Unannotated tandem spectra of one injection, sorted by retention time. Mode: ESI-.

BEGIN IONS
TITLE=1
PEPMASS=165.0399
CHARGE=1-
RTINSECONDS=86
165.0399 16
149.0085 100
92.9999 8
91.0206 4
74.9893 7
END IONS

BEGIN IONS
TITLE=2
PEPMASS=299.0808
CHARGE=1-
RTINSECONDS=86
282.9941 11
239.0598 12
167.0190 4
149.0086 14
59.0124 100
END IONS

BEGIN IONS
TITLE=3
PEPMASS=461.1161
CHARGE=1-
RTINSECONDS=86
461.1159 4
445.0841 8
375.0265 4
371.0659 100
355.0353 5
339.0042 14
282.9945 6
281.0159 26
148.9697 4
89.0414 79
END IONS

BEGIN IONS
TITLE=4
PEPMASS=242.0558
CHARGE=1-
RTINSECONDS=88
226.0257 100
225.0249 8
224.0284 35
93.0177 4
91.0206 4
END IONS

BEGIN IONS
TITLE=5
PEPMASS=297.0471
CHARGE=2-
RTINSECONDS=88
315.0582 20
299.0266 53
297.0472 100
282.9955 6
281.0165 26
270.1639 5
264.9845 39
223.0298 5
192.2766 5
149.0085 74
END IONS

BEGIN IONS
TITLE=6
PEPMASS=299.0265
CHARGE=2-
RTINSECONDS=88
301.0034 3
299.0229 15
282.9948 24
266.9619 3
239.0595 11
223.0282 4
167.0193 4
150.9883 4
149.0086 15
59.0124 100
END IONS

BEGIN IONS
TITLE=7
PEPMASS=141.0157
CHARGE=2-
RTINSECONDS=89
59.0124 100
END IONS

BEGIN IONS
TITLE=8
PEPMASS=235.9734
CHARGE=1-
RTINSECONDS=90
208.9501 4
191.9833 8
59.0124 100
END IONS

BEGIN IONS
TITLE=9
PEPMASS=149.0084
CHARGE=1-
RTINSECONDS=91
149.0085 100
139.9786 3
137.8936 4
93.0000 7
91.0285 4
74.9894 5
65.9971 5
65.0131 7
END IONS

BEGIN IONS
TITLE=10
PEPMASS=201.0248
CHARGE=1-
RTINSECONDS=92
201.0249 12
159.0139 5
157.0348 5
59.0124 100
END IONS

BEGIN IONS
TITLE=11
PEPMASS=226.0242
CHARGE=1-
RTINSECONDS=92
226.0259 100
214.8655 2
209.9944 3
209.9754 2
151.0067 2
113.0055 1
92.9999 3
76.9862 1
74.9892 1
END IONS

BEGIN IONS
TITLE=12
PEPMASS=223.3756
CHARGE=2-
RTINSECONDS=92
241.0376 18
223.3785 11
206.9965 46
149.0086 54
92.9998 49
74.9893 100
59.9658 10
END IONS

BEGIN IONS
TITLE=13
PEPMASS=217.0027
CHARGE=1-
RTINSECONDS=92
217.0024 14
174.9917 34
59.0124 100
END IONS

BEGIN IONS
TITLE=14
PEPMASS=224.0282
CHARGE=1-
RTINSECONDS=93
224.0283 100
207.9955 3
150.0083 2
149.0086 1
93.9991 1
93.9286 1
93.0000 2
75.9888 1
74.9892 4
END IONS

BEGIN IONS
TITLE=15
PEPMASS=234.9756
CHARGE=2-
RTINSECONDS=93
207.9522 6
59.0124 100
END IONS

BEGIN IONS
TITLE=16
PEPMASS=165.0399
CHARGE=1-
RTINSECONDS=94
165.0398 16
149.0085 100
92.9999 6
91.0207 4
74.9892 5
END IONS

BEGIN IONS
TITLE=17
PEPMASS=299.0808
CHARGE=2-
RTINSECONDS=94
301.0052 17
282.9953 70
266.9628 12
239.0592 13
208.9769 4
167.0198 4
150.9881 9
149.0087 18
108.4525 3
59.0124 100
END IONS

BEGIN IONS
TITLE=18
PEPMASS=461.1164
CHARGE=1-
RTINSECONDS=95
461.1143 5
445.0850 13
371.0662 100
339.0030 15
331.3351 4
282.9957 7
281.0165 24
164.1621 4
146.9439 4
89.0414 65
END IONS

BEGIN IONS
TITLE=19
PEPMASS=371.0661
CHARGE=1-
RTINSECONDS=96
339.0013 5
311.8545 4
223.0279 100
149.0086 40
125.9975 3
109.1480 3
89.0416 22
66.8965 4
END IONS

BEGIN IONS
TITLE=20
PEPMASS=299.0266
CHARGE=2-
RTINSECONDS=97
301.0041 12
299.0244 12
282.9953 45
266.9627 5
239.0597 11
167.0191 5
150.9880 4
149.0085 19
59.0124 100
END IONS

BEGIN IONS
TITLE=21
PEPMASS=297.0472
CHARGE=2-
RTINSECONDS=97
315.0558 20
299.0264 55
297.0468 100
281.0167 20
264.9846 37
256.9042 12
149.0090 64
142.8432 12
102.8347 12
89.0015 11
END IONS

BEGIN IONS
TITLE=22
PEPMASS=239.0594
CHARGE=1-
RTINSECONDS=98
239.0592 11
223.0279 100
167.0192 6
149.0085 44
91.0207 11
74.9893 3
END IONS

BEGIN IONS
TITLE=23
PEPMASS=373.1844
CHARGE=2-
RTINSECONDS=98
373.1838 64
357.0128 10
313.9918 5
311.3087 6
225.0258 13
223.0276 9
210.0717 100
125.7437 5
102.8551 5
89.0413 9
END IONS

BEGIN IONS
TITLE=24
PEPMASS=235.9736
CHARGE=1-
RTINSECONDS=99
208.9501 4
191.9832 5
60.0157 3
59.0124 100
END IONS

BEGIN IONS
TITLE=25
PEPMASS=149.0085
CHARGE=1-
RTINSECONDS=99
149.0086 100
134.8768 2
131.0602 5
93.0000 5
91.0288 4
74.9893 7
72.9781 2
65.0130 4
END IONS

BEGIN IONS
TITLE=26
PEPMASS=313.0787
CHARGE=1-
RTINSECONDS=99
92.9999 15
91.0207 100
74.9893 12
END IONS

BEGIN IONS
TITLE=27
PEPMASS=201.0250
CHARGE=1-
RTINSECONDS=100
201.0250 11
159.0140 6
157.0346 5
59.0124 100
END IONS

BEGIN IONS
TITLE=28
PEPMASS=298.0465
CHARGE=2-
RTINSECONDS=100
316.0580 20
300.0268 55
298.0480 100
282.0164 19
265.9850 42
150.0080 26
149.0086 29
119.8882 5
93.0005 6
74.9898 5
END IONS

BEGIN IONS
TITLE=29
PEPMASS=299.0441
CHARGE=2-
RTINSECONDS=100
317.0557 4
301.0251 8
282.9937 22
266.9861 7
239.0597 15
167.0192 5
151.0058 6
149.0084 21
59.0124 100
END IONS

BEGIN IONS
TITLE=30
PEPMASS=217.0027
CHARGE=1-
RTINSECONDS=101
217.0026 15
174.9917 38
132.9810 4
59.0124 100
END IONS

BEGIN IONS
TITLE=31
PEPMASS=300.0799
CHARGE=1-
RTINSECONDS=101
283.9949 28
267.9858 7
240.0606 9
151.0058 8
150.0085 20
149.0088 10
60.0156 7
59.8960 6
59.0124 100
57.0792 5
END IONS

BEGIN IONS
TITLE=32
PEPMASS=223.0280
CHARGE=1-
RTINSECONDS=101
223.0280 100
206.9968 3
149.0087 3
92.9999 3
74.9893 4
END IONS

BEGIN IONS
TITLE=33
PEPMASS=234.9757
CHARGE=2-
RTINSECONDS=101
207.9526 5
148.9375 3
59.0124 100
END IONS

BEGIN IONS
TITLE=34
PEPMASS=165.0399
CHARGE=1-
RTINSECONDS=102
165.0400 15
149.0085 100
92.9999 6
91.0206 5
74.9891 5
END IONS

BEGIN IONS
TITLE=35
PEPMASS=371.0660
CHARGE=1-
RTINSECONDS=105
279.7878 8
223.0284 100
149.0087 32
115.9379 7
89.0411 19
79.9557 6
END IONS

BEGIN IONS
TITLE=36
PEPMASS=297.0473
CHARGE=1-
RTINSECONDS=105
297.0473 100
282.9947 8
281.0160 28
264.9845 45
264.9556 3
223.0289 3
149.0086 62
92.9998 3
74.9893 3
END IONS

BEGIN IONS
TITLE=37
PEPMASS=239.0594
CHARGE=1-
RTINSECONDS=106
239.0594 23
223.0280 100
167.0192 12
149.0085 60
91.0206 11
74.9893 4
END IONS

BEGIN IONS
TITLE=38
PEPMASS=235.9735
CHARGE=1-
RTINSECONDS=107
208.9503 4
191.9835 6
59.0124 100
END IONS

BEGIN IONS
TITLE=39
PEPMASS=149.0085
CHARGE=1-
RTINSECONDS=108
149.0085 100
131.0611 4
107.0604 4
93.0001 6
74.9892 6
67.0287 5
65.9968 5
65.0130 7
END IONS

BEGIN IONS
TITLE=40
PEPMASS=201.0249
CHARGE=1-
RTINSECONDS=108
201.0248 12
159.0139 5
157.0347 5
59.0124 100
END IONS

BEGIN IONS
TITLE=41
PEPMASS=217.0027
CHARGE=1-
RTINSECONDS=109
217.0026 14
174.9916 37
59.0124 100
END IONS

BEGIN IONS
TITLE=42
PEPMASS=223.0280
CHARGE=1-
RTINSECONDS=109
223.0280 100
206.9963 3
149.0085 3
92.9999 3
74.9893 5
END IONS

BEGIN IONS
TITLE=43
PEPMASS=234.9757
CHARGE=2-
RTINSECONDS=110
207.9521 5
148.9375 3
59.0124 100
END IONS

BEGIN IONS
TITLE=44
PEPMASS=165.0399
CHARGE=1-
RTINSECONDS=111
165.0399 17
149.0085 100
92.9999 7
91.0209 3
74.9893 5
END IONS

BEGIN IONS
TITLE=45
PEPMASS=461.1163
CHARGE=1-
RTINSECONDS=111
445.0855 12
407.3459 3
371.0661 100
355.0352 6
339.0038 15
282.9971 6
281.0169 27
280.8260 3
165.0880 3
89.0414 80
END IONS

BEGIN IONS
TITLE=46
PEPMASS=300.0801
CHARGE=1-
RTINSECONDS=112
283.9945 29
240.0607 7
149.0082 15
129.8897 6
60.0157 12
59.0124 100
END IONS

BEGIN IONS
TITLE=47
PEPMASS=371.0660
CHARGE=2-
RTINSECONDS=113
348.5028 4
339.0020 4
323.1813 4
223.0279 100
214.9373 4
190.6903 5
185.9951 4
157.7547 4
149.0085 36
89.0414 24
END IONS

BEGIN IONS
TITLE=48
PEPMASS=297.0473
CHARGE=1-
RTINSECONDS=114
297.0473 100
282.9960 5
281.0161 23
264.9847 40
223.0284 2
149.0085 78
74.9895 2
END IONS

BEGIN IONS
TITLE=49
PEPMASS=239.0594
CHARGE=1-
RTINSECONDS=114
239.0593 10
223.0279 100
167.0192 6
149.0085 26
91.0207 10
END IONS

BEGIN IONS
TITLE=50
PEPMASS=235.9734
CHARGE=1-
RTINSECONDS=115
208.9494 3
191.9836 5
59.0124 100
END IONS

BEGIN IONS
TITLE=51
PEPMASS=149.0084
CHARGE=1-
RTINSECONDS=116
149.0085 100
131.0602 5
91.0290 8
65.0130 7
50.9109 3
END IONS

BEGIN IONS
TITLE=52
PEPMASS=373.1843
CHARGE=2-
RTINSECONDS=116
373.1839 66
358.9911 10
357.0150 22
225.0256 27
225.0066 10
223.0276 34
210.0714 100
149.0089 17
91.0208 49
89.0415 10
END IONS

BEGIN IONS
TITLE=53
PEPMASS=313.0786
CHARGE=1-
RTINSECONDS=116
297.0465 5
223.0279 21
92.9999 12
91.0206 100
74.9893 14
END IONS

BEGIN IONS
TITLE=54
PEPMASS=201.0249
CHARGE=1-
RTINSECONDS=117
201.0249 12
159.0140 5
157.0347 5
59.0124 100
END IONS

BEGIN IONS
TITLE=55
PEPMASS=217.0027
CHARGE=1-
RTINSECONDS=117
217.0031 14
174.9916 40
59.0124 100
END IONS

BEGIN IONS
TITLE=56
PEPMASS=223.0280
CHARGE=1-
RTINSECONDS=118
223.0279 100
206.9969 2
149.0084 3
92.9999 3
74.9893 4
59.9659 1
END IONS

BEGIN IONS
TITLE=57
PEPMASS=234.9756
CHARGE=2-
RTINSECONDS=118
207.9513 5
148.9380 6
59.0124 100
END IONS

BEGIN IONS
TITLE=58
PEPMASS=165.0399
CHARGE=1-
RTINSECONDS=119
165.0399 16
149.0085 100
92.9999 5
91.0206 4
74.9893 8
END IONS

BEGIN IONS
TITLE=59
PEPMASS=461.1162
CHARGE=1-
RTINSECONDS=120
445.0826 8
371.0662 100
355.0346 10
339.0040 16
282.9953 7
281.0156 27
264.9843 4
223.0287 3
109.0845 3
89.0414 81
END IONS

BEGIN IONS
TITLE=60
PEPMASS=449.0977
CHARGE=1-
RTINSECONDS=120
389.0768 10
377.0023 5
373.0452 9
358.9936 18
342.9612 26
301.0064 7
299.0266 100
282.9949 42
268.9435 23
208.9758 18
END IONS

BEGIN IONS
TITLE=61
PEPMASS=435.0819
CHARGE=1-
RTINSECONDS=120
389.0776 10
329.8152 6
325.0573 5
301.0053 8
299.0266 100
282.9948 44
226.9860 7
222.8075 6
208.9754 17
59.0124 20
END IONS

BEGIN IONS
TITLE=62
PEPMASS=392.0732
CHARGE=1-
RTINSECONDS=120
304.0046 11
302.0248 100
301.0241 45
300.0267 34
285.9935 57
284.9933 27
283.9948 18
211.9720 15
210.9725 20
209.9758 19
END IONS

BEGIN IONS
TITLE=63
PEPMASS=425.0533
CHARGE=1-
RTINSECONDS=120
393.9489 100
393.3082 77
299.0268 88
228.2705 76
190.8812 72
156.0730 71
65.0278 69
62.9553 68
END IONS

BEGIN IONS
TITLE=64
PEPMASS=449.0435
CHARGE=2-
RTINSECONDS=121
449.0436 31
389.0764 15
377.0042 9
358.9930 21
342.9617 26
299.0265 100
282.9954 36
268.9429 22
266.9652 6
208.9761 17
END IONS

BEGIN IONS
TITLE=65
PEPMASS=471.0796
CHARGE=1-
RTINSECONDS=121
419.7773 13
411.0477 17
373.0437 14
357.0154 16
318.6678 13
299.0265 100
288.1727 13
282.9954 49
240.0379 13
208.9761 16
END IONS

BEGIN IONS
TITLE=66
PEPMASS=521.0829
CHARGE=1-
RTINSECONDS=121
521.0845 54
442.5302 38
431.0347 40
371.1122 37
371.0679 51
340.9850 100
89.0413 39
62.0557 26
56.0650 29
END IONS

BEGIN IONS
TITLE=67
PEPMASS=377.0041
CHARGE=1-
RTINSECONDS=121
377.0040 100
366.8802 26
352.2347 24
304.9653 42
286.9530 51
268.9432 60
219.8343 22
90.0301 25
END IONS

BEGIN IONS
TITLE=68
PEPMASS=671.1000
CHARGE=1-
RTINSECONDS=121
490.9998 100
149.0829 10
143.9522 8
111.0351 8
END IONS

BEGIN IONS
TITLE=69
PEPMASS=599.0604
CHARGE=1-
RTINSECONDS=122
549.6447 12
418.9606 100
270.6685 11
266.7589 13
92.1578 10
82.8047 11
75.7754 9
68.5296 8
64.3767 10
51.2069 9
END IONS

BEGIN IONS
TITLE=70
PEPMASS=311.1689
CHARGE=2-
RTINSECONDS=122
311.1689 100
183.0106 16
110.8547 3
103.9189 3
96.2442 3
83.0426 3
65.4916 3
54.8317 3
END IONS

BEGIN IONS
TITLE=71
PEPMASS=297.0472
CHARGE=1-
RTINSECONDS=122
297.0472 100
282.9949 4
281.0151 23
264.9845 40
223.0274 3
149.0085 53
93.0000 3
89.0415 2
74.9893 3
END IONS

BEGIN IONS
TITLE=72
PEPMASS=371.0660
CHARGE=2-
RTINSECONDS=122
223.0281 100
215.2102 8
149.0083 38
89.0414 36
63.8513 7
53.8629 6
52.6261 7
END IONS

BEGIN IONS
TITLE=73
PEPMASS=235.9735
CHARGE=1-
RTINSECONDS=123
208.9500 5
191.9830 5
59.0124 100
END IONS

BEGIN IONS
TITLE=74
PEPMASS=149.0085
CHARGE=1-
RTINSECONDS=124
149.0085 100
138.0337 1
92.9999 7
74.9893 8
59.9660 1
END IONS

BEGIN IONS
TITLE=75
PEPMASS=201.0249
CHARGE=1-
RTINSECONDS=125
201.0248 13
159.0138 7
157.0345 5
59.0124 100
END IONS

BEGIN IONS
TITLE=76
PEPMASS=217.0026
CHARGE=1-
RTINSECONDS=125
217.0026 16
174.9915 39
132.9808 3
59.0124 100
END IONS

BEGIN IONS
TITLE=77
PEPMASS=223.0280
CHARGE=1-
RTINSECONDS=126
223.0279 100
206.9966 2
149.0085 3
93.0000 3
74.9893 4
END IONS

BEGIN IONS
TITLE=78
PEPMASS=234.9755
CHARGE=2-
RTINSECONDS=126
207.9511 7
148.9378 5
59.0124 100
END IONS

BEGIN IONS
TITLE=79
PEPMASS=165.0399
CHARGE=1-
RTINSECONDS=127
165.0399 17
149.0085 100
93.0000 5
91.0207 4
74.9893 7
END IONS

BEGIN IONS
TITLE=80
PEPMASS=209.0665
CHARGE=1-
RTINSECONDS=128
167.0191 7
149.0085 100
92.9999 4
80.0491 6
END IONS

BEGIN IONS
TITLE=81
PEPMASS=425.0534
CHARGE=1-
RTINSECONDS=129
213.4894 100
149.6978 82
105.7400 90
83.3801 80
58.6823 68
54.4306 80
53.4128 81
END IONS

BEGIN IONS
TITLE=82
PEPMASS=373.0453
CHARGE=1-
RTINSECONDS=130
358.9944 16
357.0132 35
340.9838 6
282.9954 17
225.0075 9
223.0287 7
93.0001 18
91.0207 100
89.0416 9
74.9892 10
END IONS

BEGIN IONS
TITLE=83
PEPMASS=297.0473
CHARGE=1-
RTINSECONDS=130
297.0471 100
281.0167 22
264.9847 45
228.2641 4
223.0289 4
216.1567 4
149.0084 65
104.8558 4
92.9995 6
52.9289 3
END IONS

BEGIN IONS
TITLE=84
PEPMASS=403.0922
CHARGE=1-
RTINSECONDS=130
403.0914 4
387.0620 9
313.0424 100
301.0057 4
299.0262 12
297.0117 8
282.9948 9
281.0162 13
264.9844 34
89.0413 11
END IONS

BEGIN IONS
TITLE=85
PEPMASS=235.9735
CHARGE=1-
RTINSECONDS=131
208.9496 4
191.9837 6
59.0124 100
END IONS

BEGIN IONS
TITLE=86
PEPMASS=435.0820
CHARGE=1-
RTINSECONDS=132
389.0751 13
308.1560 13
299.0269 100
282.9957 38
208.9761 16
109.1231 12
104.1351 11
59.0124 52
END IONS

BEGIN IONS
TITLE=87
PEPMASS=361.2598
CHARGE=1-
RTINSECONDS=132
307.2074 26
251.5280 32
82.6749 24
82.1386 23
68.8416 22
59.0123 100
58.8692 22
END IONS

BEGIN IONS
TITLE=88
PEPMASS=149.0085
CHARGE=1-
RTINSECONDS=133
149.0085 100
93.0000 5
74.9893 9
59.9659 1
END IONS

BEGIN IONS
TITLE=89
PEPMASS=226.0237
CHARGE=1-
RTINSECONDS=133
226.0258 100
209.9948 2
209.9754 3
166.0406 1
151.0049 1
150.0084 4
134.0106 1
93.9993 1
92.9998 3
74.9892 2
END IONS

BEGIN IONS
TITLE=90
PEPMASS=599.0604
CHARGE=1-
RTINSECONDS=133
491.0052 14
489.0823 7
467.0943 8
418.9603 100
392.1003 7
218.9472 6
63.0466 5
END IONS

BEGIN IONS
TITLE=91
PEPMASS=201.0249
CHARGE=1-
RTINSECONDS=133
201.0249 11
159.0133 4
157.0348 5
59.0124 100
END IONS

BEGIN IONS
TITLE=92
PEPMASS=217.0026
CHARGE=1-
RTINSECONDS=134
217.0028 15
174.9917 40
132.9806 4
59.0124 100
END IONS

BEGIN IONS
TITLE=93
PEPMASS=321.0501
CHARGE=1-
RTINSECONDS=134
321.0504 83
296.8902 10
279.0399 100
261.0419 12
223.0279 58
119.9909 8
111.1419 8
END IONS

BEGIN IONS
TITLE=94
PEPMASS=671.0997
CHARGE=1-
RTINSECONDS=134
490.9989 100
320.2568 10
246.2433 10
245.8300 10
218.2794 12
155.9891 9
79.0405 8
66.0391 8
END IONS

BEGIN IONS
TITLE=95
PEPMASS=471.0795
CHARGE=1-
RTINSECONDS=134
299.0272 100
293.2299 17
282.9953 56
227.9598 17
209.0685 15
208.9751 25
144.1304 16
123.9752 17
110.1157 15
109.9479 17
END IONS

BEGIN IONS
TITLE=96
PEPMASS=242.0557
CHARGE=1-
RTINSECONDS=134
226.0258 100
225.0255 9
224.0285 23
93.0174 4
91.0207 5
END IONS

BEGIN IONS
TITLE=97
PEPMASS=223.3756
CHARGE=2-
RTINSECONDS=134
241.0385 28
223.3779 11
206.9957 38
149.0083 77
143.1757 10
93.0000 53
74.9893 100
END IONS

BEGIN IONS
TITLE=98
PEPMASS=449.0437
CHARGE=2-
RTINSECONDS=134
449.0445 23
389.0774 9
377.0045 8
358.9927 21
342.9618 25
301.0050 8
299.0266 100
282.9953 37
268.9432 25
208.9752 19
END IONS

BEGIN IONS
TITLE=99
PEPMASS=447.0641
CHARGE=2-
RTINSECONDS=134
466.9531 6
357.0147 18
243.0185 9
225.0074 100
223.0282 35
208.9756 11
199.4575 6
163.4271 6
92.7200 6
89.0417 7
END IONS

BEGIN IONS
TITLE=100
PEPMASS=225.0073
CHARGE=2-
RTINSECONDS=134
243.0349 47
208.9906 55
208.9783 52
165.0397 26
151.0049 50
149.0088 75
94.9966 18
92.9999 49
76.9860 24
74.9893 100
END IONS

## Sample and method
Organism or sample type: Homo sapiens
Instrument: Thermo Scientific Q Exactive Orbitrap
Run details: treatment: intracerebroventricular transplantation of allogeneic neural stem cells; clinical group: secondary progressive multiple sclerosis; time: run-in start (before transplantation); material: cerebrospinal fluid; method: lipidomics negative mode; time group: START
Study: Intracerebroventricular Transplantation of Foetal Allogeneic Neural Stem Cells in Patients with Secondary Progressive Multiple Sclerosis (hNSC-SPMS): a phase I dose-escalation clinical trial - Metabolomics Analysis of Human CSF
